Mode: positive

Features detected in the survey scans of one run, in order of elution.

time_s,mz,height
970,550.495,5.0e1
970,226.946,3.9e1
970,678.632,3.8e1
970,617.532,2.6e1
970,528.505,2.3e1
970,717.635,2.1e1
970,102.132,2.0e1
970,430.888,2.0e1
970,442.273,1.8e1
970,113.020,1.7e1
970,102.094,1.3e1
971,676.617,5.2e1
971,574.490,4.6e1
971,623.574,4.1e1
971,861.414,3.0e1
971,718.661,2.7e1
971,659.577,2.5e1
971,532.441,2.5e1
971,640.510,1.9e1
971,139.990,5.4e1
971,596.567,4.9e1
971,605.538,4.1e1
971,567.522,4.1e1
971,565.502,3.8e1
971,508.442,3.3e1
971,629.525,2.6e1
971,738.645,2.0e1
971,142.989,1.8e1
971,529.333,1.7e1
972,652.617,4.5e1
972,660.573,4.1e1
972,689.616,2.2e1
972,782.490,1.6e1
972,362.909,1.4e1
972,573.342,1.0e1
972,690.623,4.3e1
972,522.460,4.1e1
972,649.585,3.8e1
972,158.965,3.0e1
972,883.372,2.6e1
972,684.598,2.4e1
972,598.457,2.2e1
972,687.597,2.1e1
972,310.302,1.9e1
972,727.593,1.5e1
972,766.671,1.2e1
973,674.594,5.4e1
973,536.477,4.1e1
973,672.587,3.7e1
973,603.524,3.3e1
973,572.472,2.5e1
973,523.467,2.3e1
973,319.285,3.3e1
973,586.486,3.1e1
973,530.402,1.1e1
973,157.082,1.1e1
974,441.275,4.2e1
974,184.985,4.2e1
974,337.312,3.1e1
974,696.581,1.9e1
974,748.665,1.9e1
974,663.401,1.4e1
974,662.603,5.4e1
974,550.485,5.1e1
974,607.543,4.3e1
974,600.500,3.8e1
974,338.329,2.3e1
974,103.962,2.2e1
974,532.455,2.1e1
974,519.425,1.6e1
975,593.537,4.8e1
975,548.474,4.1e1
975,102.086,1.4e1
975,557.553,1.3e1
975,719.646,1.1e1
975,591.508,3.7e1
975,862.414,1.7e1
975,112.521,1.6e1
975,257.130,9.1e0
976,694.626,3.1e1
976,511.470,1.8e1
976,535.459,1.7e1
976,655.507,1.5e1
976,145.957,1.4e1
976,630.544,5.3e1
976,602.510,4.9e1
976,551.497,3.9e1
976,656.561,3.4e1
976,510.465,3.2e1
976,471.286,2.7e1
976,532.437,2.6e1
976,140.997,2.5e1
976,659.584,2.5e1
976,136.023,1.4e1
976,543.416,1.2e1
977,624.584,5.0e1
977,550.492,5.0e1
977,226.949,4.9e1
977,644.560,4.1e1
977,526.489,3.4e1
